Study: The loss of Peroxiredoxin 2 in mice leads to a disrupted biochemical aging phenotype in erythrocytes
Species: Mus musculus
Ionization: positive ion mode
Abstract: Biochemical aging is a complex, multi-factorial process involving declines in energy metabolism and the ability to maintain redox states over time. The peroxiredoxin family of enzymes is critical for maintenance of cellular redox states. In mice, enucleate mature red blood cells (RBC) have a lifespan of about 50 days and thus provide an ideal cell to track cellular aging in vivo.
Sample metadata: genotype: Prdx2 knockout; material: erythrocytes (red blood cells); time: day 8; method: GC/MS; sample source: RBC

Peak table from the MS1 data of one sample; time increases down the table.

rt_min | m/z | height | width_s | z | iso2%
9.98 | 311.9 | 1.0e5 | 1 | - | -
9.98 | 206.3 | 6.6e4 | 2 | - | -
9.98 | 205.2 | 6.9e4 | 1 | - | -
9.99 | 221.2 | 6.5e4 | 2 | - | -
10.01 | 191.3 | 1.2e5 | 1 | - | -
10.02 | 459.3 | 1.7e5 | 1 | 1 | -
10.02 | 206.4 | 1.2e5 | 1 | - | -
10.02 | 314.3 | 6.3e4 | 2 | - | -
10.02 | 143.0 | 1.8e5 | 1 | - | -
10.02 | 160.2 | 1.7e5 | 1 | - | -
10.02 | 341.1 | 1.4e5 | 1 | - | -
10.02 | 209.1 | 1.3e5 | 2 | - | -
10.02 | 193.2 | 1.2e5 | 1 | - | -
10.02 | 285.1 | 1.2e5 | 1 | - | -
10.02 | 240.0 | 9.2e4 | 1 | - | -
10.02 | 86.3 | 7.9e4 | 2 | - | -
10.02 | 189.2 | 7.7e4 | 1 | - | -
10.02 | 356.4 | 7.0e4 | 1 | - | -
10.02 | 283.1 | 7.0e4 | 1 | - | -
10.02 | 330.0 | 6.2e4 | 1 | - | -
10.02 | 269.1 | 5.7e4 | 1 | - | -
10.03 | 328.1 | 2.7e5 | 1 | - | -
10.03 | 210.1 | 2.7e5 | 1 | - | -
10.03 | 116.1 | 2.5e5 | 1 | - | -
10.03 | 89.1 | 2.5e5 | 1 | - | -
10.03 | 203.0 | 2.4e5 | 1 | - | -
10.03 | 58.1 | 2.3e5 | 1 | - | -
10.03 | 127.0 | 2.1e5 | 1 | - | -
10.03 | 212.1 | 2.1e5 | 1 | - | -
10.03 | 191.1 | 2.1e5 | 2 | - | -
10.03 | 115.2 | 2.0e5 | 1 | - | -
10.03 | 213.1 | 2.0e5 | 1 | - | -
10.03 | 91.1 | 1.9e5 | 1 | - | -
10.03 | 145.9 | 1.7e5 | 2 | - | -
10.03 | 297.8 | 1.7e5 | 1 | - | -
10.03 | 144.1 | 1.6e5 | 1 | - | -
10.03 | 57.0 | 1.6e5 | 1 | - | -
10.03 | 298.4 | 1.5e5 | 2 | - | -
10.03 | 223.2 | 1.5e5 | 1 | - | -
10.03 | 208.1 | 1.5e5 | 3 | - | -
10.03 | 124.1 | 1.4e5 | 1 | - | -
10.03 | 195.0 | 1.3e5 | 1 | - | -
10.03 | 214.2 | 1.2e5 | 1 | - | -
10.03 | 66.1 | 1.2e5 | 1 | - | -
10.03 | 135.1 | 1.2e5 | 1 | - | -
10.03 | 175.0 | 1.1e5 | 2 | - | -
10.03 | 190.2 | 1.0e5 | 2 | - | -
10.03 | 313.9 | 1.0e5 | 2 | - | -
10.03 | 204.0 | 1.0e5 | 2 | - | -
10.03 | 119.1 | 9.9e4 | 1 | - | -
10.03 | 55.1 | 9.8e4 | 1 | - | -
10.03 | 205.2 | 9.8e4 | 2 | - | -
10.03 | 93.1 | 9.4e4 | 2 | - | -
10.03 | 194.1 | 9.3e4 | 1 | - | -
10.03 | 196.3 | 9.1e4 | 1 | - | -
10.03 | 174.2 | 8.9e4 | 1 | - | -
10.03 | 60.1 | 8.3e4 | 2 | - | -
10.03 | 134.4 | 7.5e4 | 2 | - | -
10.03 | 197.2 | 7.0e4 | 1 | - | -
10.03 | 169.1 | 6.3e4 | 1 | - | -
10.03 | 84.1 | 6.2e4 | 1 | - | -
10.03 | 192.1 | 6.2e4 | 2 | - | -
10.03 | 167.1 | 5.8e4 | 1 | - | -
10.03 | 117.0 | 2.5e5 | 2 | - | -
10.03 | 238.1 | 2.1e5 | 1 | 1 | -
10.03 | 163.0 | 1.5e5 | 1 | - | -
10.03 | 98.7 | 1.4e5 | 2 | - | -
10.03 | 86.0 | 1.4e5 | 2 | - | -
10.03 | 70.0 | 1.3e5 | 1 | - | -
10.03 | 176.2 | 1.2e5 | 1 | - | -
10.03 | 61.1 | 1.1e5 | 1 | - | -
10.03 | 159.0 | 9.5e4 | 2 | - | -
10.03 | 158.2 | 9.5e4 | 1 | - | -
10.03 | 65.1 | 9.3e4 | 1 | - | -
10.03 | 202.2 | 8.6e4 | 1 | - | -
10.03 | 90.2 | 8.3e4 | 2 | - | -
10.03 | 114.4 | 8.2e4 | 2 | - | -
10.03 | 240.3 | 7.6e4 | 1 | - | -
10.03 | 118.2 | 7.3e4 | 1 | - | -
10.03 | 104.0 | 7.2e4 | 1 | - | -
10.03 | 105.0 | 7.1e4 | 1 | - | -
10.03 | 56.1 | 7.1e4 | 2 | - | -
10.03 | 69.0 | 6.8e4 | 2 | - | -
10.03 | 63.1 | 6.5e4 | 1 | - | -
10.03 | 180.1 | 6.3e4 | 1 | - | -
10.03 | 87.0 | 6.2e4 | 1 | - | -
10.03 | 183.1 | 6.0e4 | 2 | - | -
10.03 | 171.1 | 5.8e4 | 2 | - | -
10.04 | 129.2 | 1.4e5 | 1 | - | -
10.04 | 126.0 | 1.3e5 | 2 | - | -
10.04 | 144.8 | 6.5e4 | 2 | - | -
10.04 | 204.3 | 6.1e4 | 2 | - | -
10.04 | 206.0 | 6.7e4 | 1 | - | -
10.04 | 95.9 | 6.7e4 | 3 | - | -
10.05 | 96.1 | 8.1e4 | 3 | - | -
10.06 | 265.1 | 1.0e5 | 1 | - | -
10.06 | 280.2 | 7.7e4 | 2 | - | -
10.07 | 193.2 | 6.9e4 | 1 | - | -
10.08 | 206.7 | 2.3e5 | 2 | - | -
10.08 | 264.7 | 7.0e4 | 2 | - | -
10.09 | 71.9 | 6.4e4 | 2 | - | -
10.10 | 206.1 | 7.2e4 | 2 | - | -
10.11 | 257.1 | 1.9e5 | 1 | 1 | 16
10.11 | 241.2 | 8.2e4 | 2 | - | -
10.11 | 271.1 | 7.9e4 | 1 | - | -
10.11 | 361.1 | 6.7e4 | 2 | - | -
10.11 | 361.9 | 5.8e4 | 1 | - | -
10.11 | 229.2 | 1.0e5 | 1 | - | -
10.11 | 273.2 | 9.6e4 | 1 | - | -
10.11 | 74.1 | 1.3e5 | 3 | - | -
10.11 | 72.2 | 1.2e5 | 1 | - | -
10.11 | 59.1 | 6.9e4 | 3 | - | -
10.12 | 146.3 | 9.6e4 | 2 | - | -
10.12 | 200.3 | 7.6e4 | 2 | - | -
10.12 | 141.6 | 1.2e5 | 2 | - | -
10.12 | 175.2 | 7.3e4 | 1 | - | -
10.12 | 76.1 | 6.9e4 | 4 | - | -
10.12 | 216.2 | 5.8e4 | 1 | - | -
10.15 | 96.2 | 5.9e4 | 2 | - | -
10.16 | 256.2 | 1.0e5 | 2 | - | -
10.16 | 142.2 | 9.9e4 | 1 | - | -
10.16 | 206.5 | 1.8e5 | 5 | - | -
10.16 | 157.3 | 1.2e5 | 1 | - | -
10.19 | 69.1 | 5.9e4 | 2 | - | -
10.19 | 74.8 | 2.0e5 | 1 | - | -
10.19 | 205.9 | 8.5e4 | 2 | - | -
10.20 | 148.0 | 6.6e4 | 6 | - | -
10.20 | 191.1 | 6.3e4 | 5 | - | -
10.21 | 146.6 | 1.1e5 | 2 | - | -
10.21 | 77.0 | 1.1e5 | 7 | - | -
10.23 | 72.3 | 9.9e4 | 2 | - | -
10.23 | 133.1 | 8.0e4 | 2 | - | -
10.25 | 149.1 | 6.6e4 | 2 | 1 | -
10.26 | 148.2 | 8.9e4 | 2 | - | -
10.27 | 95.9 | 6.4e4 | 2 | - | -
10.27 | 280.9 | 8.6e4 | 2 | - | -
10.27 | 96.2 | 7.7e4 | 4 | - | -
10.28 | 299.1 | 8.5e4 | 1 | 1 | -
10.29 | 221.2 | 8.0e4 | 2 | - | -
10.32 | 209.2 | 9.8e4 | 7 | - | -
10.32 | 191.2 | 7.7e4 | 4 | - | -
10.33 | 75.1 | 2.5e5 | 3 | - | -
10.33 | 128.9 | 9.9e4 | 2 | - | -
10.33 | 217.2 | 8.8e4 | 1 | 1 | -
10.33 | 74.4 | 7.9e4 | 3 | - | -
10.33 | 73.9 | 7.7e4 | 2 | - | -
10.33 | 131.2 | 6.7e4 | 2 | - | -
10.33 | 285.4 | 1.5e5 | 2 | - | -
10.33 | 117.1 | 1.5e5 | 2 | - | -
10.33 | 133.0 | 7.3e4 | 3 | - | -
10.33 | 72.2 | 7.0e4 | 3 | - | -
10.33 | 116.1 | 6.2e4 | 2 | - | -
10.33 | 66.0 | 5.8e4 | 2 | - | -
10.33 | 299.2 | 6.1e4 | 3 | - | -
10.34 | 76.2 | 6.2e4 | 2 | - | -
10.35 | 281.1 | 9.1e4 | 8 | - | -
10.36 | 69.0 | 5.9e4 | 2 | - | -
10.38 | 221.2 | 5.8e4 | 1 | - | -
10.38 | 206.4 | 1.2e5 | 1 | - | -
10.38 | 205.1 | 7.2e4 | 1 | - | -
10.39 | 299.2 | 7.8e4 | 1 | - | -
10.40 | 326.4 | 5.9e4 | 1 | - | -
10.41 | 327.2 | 2.1e5 | 1 | 1 | -
10.41 | 405.3 | 1.3e5 | 1 | 1 | 23
10.41 | 193.1 | 7.3e4 | 1 | - | -
10.41 | 156.0 | 1.1e5 | 1 | - | -
10.43 | 206.5 | 1.4e5 | 4 | - | -
10.43 | 146.3 | 9.2e4 | 2 | - | -
10.44 | 149.1 | 1.2e5 | 2 | - | -
10.44 | 191.1 | 6.8e4 | 4 | - | -
10.45 | 264.2 | 6.4e4 | 1 | - | -
10.45 | 263.4 | 5.9e4 | 1 | - | -
10.47 | 148.1 | 8.3e4 | 3 | - | -
10.47 | 72.3 | 6.6e4 | 3 | - | -
10.49 | 146.3 | 9.6e4 | 4 | - | -
10.49 | 145.7 | 6.0e4 | 5 | - | -
10.50 | 518.4 | 2.2e5 | 1 | 1 | -
10.50 | 74.1 | 2.1e5 | 2 | - | -
10.50 | 520.3 | 1.1e5 | 1 | - | -
10.50 | 100.0 | 8.3e4 | 2 | - | -
10.50 | 356.4 | 6.2e4 | 1 | - | -
10.51 | 188.1 | 2.8e5 | 1 | - | -
10.51 | 428.2 | 1.8e5 | 1 | - | -
10.51 | 429.2 | 9.2e4 | 2 | 1 | 29
10.51 | 174.0 | 9.2e4 | 1 | 1 | 23
10.51 | 190.4 | 6.8e4 | 1 | - | -
10.51 | 503.4 | 5.9e4 | 2 | - | -
10.51 | 148.4 | 1.1e5 | 1 | - | -
10.51 | 189.2 | 9.0e4 | 2 | - | -
10.51 | 96.2 | 8.4e4 | 2 | - | -
10.52 | 281.3 | 1.1e5 | 2 | - | -
10.52 | 149.1 | 6.1e4 | 1 | - | -
10.54 | 133.0 | 9.8e4 | 5 | - | -
10.55 | 206.7 | 2.7e5 | 1 | - | -
10.59 | 177.1 | 6.4e4 | 2 | - | -
10.60 | 191.2 | 9.4e4 | 4 | - | -
10.60 | 105.0 | 2.5e5 | 1 | - | -
10.60 | 77.2 | 1.9e5 | 2 | - | -
10.60 | 245.4 | 1.7e5 | 2 | - | -
10.60 | 103.1 | 9.7e4 | 1 | - | -
10.60 | 69.1 | 7.8e4 | 1 | - | -
10.60 | 120.1 | 6.5e4 | 1 | - | -
10.60 | 161.2 | 6.1e4 | 1 | - | -
10.60 | 55.1 | 2.6e5 | 1 | - | -
10.60 | 105.3 | 2.2e5 | 2 | 1 | 3
10.60 | 104.2 | 2.1e5 | 1 | - | -
10.60 | 65.0 | 1.5e5 | 1 | - | -
10.60 | 119.1 | 1.4e5 | 1 | - | -
10.60 | 76.8 | 1.4e5 | 2 | - | -
10.60 | 79.0 | 1.3e5 | 1 | - | -
10.60 | 117.1 | 1.2e5 | 1 | - | -
10.60 | 56.3 | 1.0e5 | 1 | - | -
10.60 | 134.1 | 9.7e4 | 1 | - | -
10.60 | 70.1 | 7.6e4 | 1 | - | -
10.60 | 118.2 | 7.3e4 | 2 | - | -
10.60 | 106.1 | 7.2e4 | 1 | 1 | -
10.60 | 131.0 | 6.3e4 | 1 | - | -
10.60 | 51.2 | 6.2e4 | 1 | - | -
10.60 | 66.2 | 5.8e4 | 1 | - | -
10.61 | 78.1 | 1.7e5 | 1 | - | -
10.61 | 71.1 | 1.6e5 | 1 | - | -
10.61 | 77.0 | 1.5e5 | 2 | - | -
10.61 | 89.0 | 1.2e5 | 1 | - | -
10.61 | 85.2 | 6.7e4 | 1 | - | -
10.61 | 132.0 | 6.2e4 | 1 | - | -
10.62 | 146.7 | 1.2e5 | 2 | - | -
10.64 | 96.5 | 6.5e4 | 1 | - | -
10.64 | 208.1 | 1.8e5 | 6 | - | -
10.67 | 193.1 | 6.7e4 | 2 | - | -
10.70 | 299.1 | 6.4e4 | 1 | - | -
10.70 | 267.2 | 7.1e4 | 2 | - | -
10.72 | 206.1 | 1.0e5 | 1 | - | -
10.72 | 254.4 | 7.4e4 | 1 | - | -
10.73 | 218.2 | 1.6e5 | 1 | - | -
10.73 | 201.5 | 7.4e4 | 1 | - | -
10.73 | 315.3 | 6.7e4 | 1 | - | -
10.73 | 169.1 | 5.9e4 | 2 | - | -
10.73 | 200.2 | 2.3e5 | 1 | - | -
10.73 | 72.2 | 2.3e5 | 1 | - | -
10.73 | 130.1 | 1.9e5 | 1 | - | -
10.73 | 228.1 | 1.8e5 | 1 | - | -
10.73 | 155.1 | 1.8e5 | 1 | - | -
10.73 | 59.1 | 1.7e5 | 1 | - | -
10.73 | 316.1 | 1.6e5 | 1 | - | -
10.73 | 115.1 | 1.6e5 | 1 | - | -
10.73 | 69.1 | 1.5e5 | 1 | - | -
10.73 | 172.1 | 1.5e5 | 1 | - | -
10.73 | 88.1 | 1.5e5 | 1 | - | -
10.73 | 129.1 | 1.4e5 | 1 | - | -
10.73 | 131.1 | 1.2e5 | 1 | - | -
10.73 | 102.1 | 1.2e5 | 1 | - | -
10.73 | 176.1 | 1.1e5 | 2 | - | -
10.73 | 126.1 | 9.8e4 | 1 | - | -
10.73 | 132.2 | 9.7e4 | 1 | - | -
10.73 | 202.2 | 8.8e4 | 1 | - | -
10.73 | 140.1 | 8.4e4 | 1 | - | -
10.73 | 142.2 | 8.2e4 | 1 | - | -
10.73 | 151.1 | 8.2e4 | 1 | - | -
10.73 | 55.2 | 8.2e4 | 1 | - | -
10.73 | 117.0 | 8.1e4 | 1 | - | -
10.73 | 71.0 | 7.9e4 | 2 | - | -
10.73 | 57.1 | 7.7e4 | 1 | - | -
10.73 | 219.3 | 7.6e4 | 1 | - | -
10.73 | 215.3 | 7.1e4 | 1 | - | -
10.73 | 201.1 | 6.8e4 | 1 | - | -
10.73 | 127.0 | 6.7e4 | 1 | - | -
10.73 | 214.2 | 6.7e4 | 1 | - | -
10.73 | 171.2 | 6.2e4 | 1 | - | -
10.73 | 85.1 | 6.1e4 | 1 | - | -
10.73 | 56.3 | 6.0e4 | 2 | - | -
10.73 | 220.2 | 5.8e4 | 1 | - | -
10.73 | 329.3 | 5.8e4 | 1 | - | -
10.73 | 87.2 | 5.7e4 | 2 | - | -
10.74 | 86.1 | 1.7e5 | 1 | - | -
10.74 | 133.1 | 1.2e5 | 2 | - | -
10.74 | 209.2 | 1.1e5 | 4 | 1 | 22
10.74 | 113.3 | 1.0e5 | 1 | - | -
10.74 | 146.0 | 9.7e4 | 2 | - | -
10.74 | 144.9 | 7.0e4 | 1 | - | -
10.74 | 186.2 | 6.3e4 | 1 | - | -
10.74 | 299.2 | 5.9e4 | 1 | - | -
10.74 | 58.2 | 5.8e4 | 2 | - | -
10.74 | 206.6 | 1.7e5 | 2 | - | -
10.77 | 149.2 | 7.4e4 | 6 | - | -
10.78 | 209.1 | 7.6e4 | 2 | - | -
10.78 | 192.1 | 5.9e4 | 1 | - | -
10.79 | 129.1 | 9.8e4 | 1 | - | -
10.79 | 132.4 | 6.6e4 | 2 | - | -
10.79 | 55.1 | 6.1e4 | 1 | - | -
10.80 | 74.2 | 8.6e4 | 4 | - | -
10.81 | 206.6 | 1.5e5 | 2 | - | -
10.82 | 283.2 | 7.0e4 | 1 | - | -
10.84 | 131.1 | 7.9e4 | 1 | - | -
10.84 | 132.5 | 7.5e4 | 1 | - | -
10.84 | 149.2 | 6.7e4 | 1 | - | -
10.85 | 133.1 | 7.1e4 | 2 | - | -
10.85 | 95.6 | 5.9e4 | 2 | - | -
10.87 | 208.0 | 8.9e4 | 2 | - | -
10.87 | 206.6 | 1.8e5 | 3 | - | -
10.88 | 299.2 | 9.0e4 | 1 | 1 | -
10.88 | 72.2 | 7.6e4 | 2 | - | -
10.89 | 191.1 | 8.1e4 | 4 | - | -
10.90 | 146.6 | 1.3e5 | 2 | - | -
10.92 | 133.1 | 1.0e5 | 1 | - | -
10.93 | 208.2 | 1.3e5 | 1 | - | -
10.94 | 148.1 | 8.0e4 | 6 | - | -
10.94 | 96.0 | 7.4e4 | 2 | - | -
10.94 | 299.3 | 8.9e4 | 2 | - | -
10.95 | 72.3 | 8.7e4 | 3 | - | -
10.96 | 69.1 | 6.1e4 | 1 | - | -
10.96 | 149.1 | 1.3e5 | 1 | 1 | -
10.96 | 206.2 | 5.8e4 | 5 | - | -
10.97 | 75.1 | 1.8e5 | 2 | - | -
10.97 | 280.7 | 8.0e4 | 1 | - | -
10.97 | 193.0 | 7.5e4 | 1 | - | -
10.97 | 93.2 | 7.2e4 | 2 | - | -
10.98 | 281.2 | 9.0e4 | 2 | - | -
11.00 | 74.1 | 5.7e4 | 2 | - | -
11.02 | 96.1 | 7.2e4 | 2 | - | -
11.02 | 131.2 | 5.9e4 | 1 | - | -
11.03 | 193.1 | 6.2e4 | 1 | - | -
11.04 | 298.9 | 6.6e4 | 1 | - | -
11.05 | 74.6 | 9.5e4 | 3 | - | -
11.06 | 66.2 | 5.8e4 | 1 | - | -
11.07 | 146.6 | 1.2e5 | 4 | - | -
11.07 | 206.4 | 1.4e5 | 2 | - | -
11.08 | 281.2 | 8.7e4 | 5 | - | -
11.08 | 299.2 | 6.3e4 | 3 | - | -
11.11 | 72.5 | 9.6e4 | 2 | - | -
11.11 | 74.2 | 7.7e4 | 5 | - | -
11.12 | 131.0 | 6.0e4 | 2 | - | -
11.13 | 193.0 | 5.8e4 | 1 | - | -
11.18 | 133.0 | 8.5e4 | 3 | - | -
11.18 | 191.1 | 7.2e4 | 6 | - | -
11.18 | 74.1 | 6.6e4 | 3 | - | -
11.19 | 209.1 | 8.3e4 | 7 | - | -
11.22 | 206.2 | 7.7e4 | 4 | - | -
11.23 | 77.0 | 1.0e5 | 2 | - | -
11.23 | 267.2 | 7.3e4 | 1 | - | -
11.24 | 72.7 | 1.3e5 | 2 | - | -
11.24 | 146.2 | 7.0e4 | 2 | - | -
11.25 | 95.9 | 7.4e4 | 2 | - | -
11.25 | 280.7 | 6.4e4 | 2 | - | -
11.26 | 221.2 | 9.2e4 | 1 | - | -
11.26 | 74.2 | 5.7e4 | 4 | - | -
11.27 | 299.1 | 8.6e4 | 2 | - | -
11.29 | 74.8 | 8.7e4 | 2 | - | -
11.29 | 299.5 | 5.9e4 | 2 | - | -
11.30 | 77.0 | 1.0e5 | 1 | - | -
11.31 | 190.9 | 6.9e4 | 1 | - | -
11.31 | 69.1 | 6.0e4 | 2 | - | -
11.32 | 95.5 | 6.3e4 | 3 | - | -
11.33 | 281.1 | 1.4e5 | 2 | 1 | -
11.33 | 148.1 | 8.6e4 | 2 | - | -
11.35 | 299.3 | 1.0e5 | 1 | - | -
11.35 | 54.5 | 1.0e5 | 1 | - | -
11.35 | 93.1 | 8.2e4 | 3 | - | -
11.35 | 83.4 | 7.0e4 | 1 | - | -
11.35 | 80.5 | 6.2e4 | 2 | - | -
11.35 | 57.1 | 1.9e5 | 1 | - | -
11.35 | 69.1 | 1.8e5 | 1 | - | -
11.35 | 133.1 | 1.3e5 | 2 | - | -
11.35 | 146.2 | 1.3e5 | 2 | - | -
11.35 | 115.1 | 1.0e5 | 1 | - | -
11.35 | 128.0 | 8.5e4 | 1 | - | -
11.35 | 81.2 | 8.4e4 | 1 | - | -
11.35 | 201.2 | 8.4e4 | 1 | - | -
11.35 | 56.1 | 8.1e4 | 1 | - | -
11.35 | 67.1 | 7.9e4 | 1 | - | -
11.35 | 185.2 | 7.5e4 | 1 | - | -
11.35 | 310.8 | 6.1e4 | 1 | - | -
11.35 | 269.3 | 6.0e4 | 2 | - | -
11.36 | 72.2 | 2.7e5 | 1 | - | -
11.36 | 71.2 | 1.2e5 | 1 | - | -
11.36 | 70.3 | 9.1e4 | 2 | - | -
11.36 | 83.0 | 8.8e4 | 1 | - | -
11.36 | 144.3 | 8.1e4 | 1 | - | -
11.36 | 95.1 | 7.9e4 | 1 | - | -
11.36 | 98.1 | 7.0e4 | 1 | - | -
11.36 | 311.6 | 6.9e4 | 2 | - | -
11.36 | 97.3 | 6.3e4 | 1 | - | -
11.36 | 58.2 | 6.1e4 | 1 | - | -
11.37 | 77.1 | 1.1e5 | 3 | - | -
11.38 | 206.1 | 6.9e4 | 6 | - | -
11.39 | 76.3 | 7.0e4 | 2 | - | -
11.40 | 96.1 | 7.0e4 | 3 | - | -
11.41 | 93.3 | 5.7e4 | 2 | - | -
11.42 | 116.5 | 5.7e4 | 2 | - | -
11.43 | 133.1 | 6.1e4 | 2 | - | -
11.43 | 72.2 | 5.9e4 | 2 | - | -
11.44 | 191.2 | 8.1e4 | 4 | - | -
11.47 | 206.4 | 9.1e4 | 4 | - | -
11.47 | 221.0 | 6.8e4 | 3 | - | -
11.48 | 95.8 | 6.2e4 | 2 | - | -
11.49 | 283.1 | 5.9e4 | 3 | - | -
11.51 | 146.4 | 7.7e4 | 3 | - | -
11.52 | 282.1 | 6.3e4 | 2 | - | -
11.53 | 117.1 | 6.6e4 | 2 | - | -
11.54 | 305.2 | 2.5e5 | 1 | - | -
11.54 | 217.3 | 1.8e5 | 1 | - | -
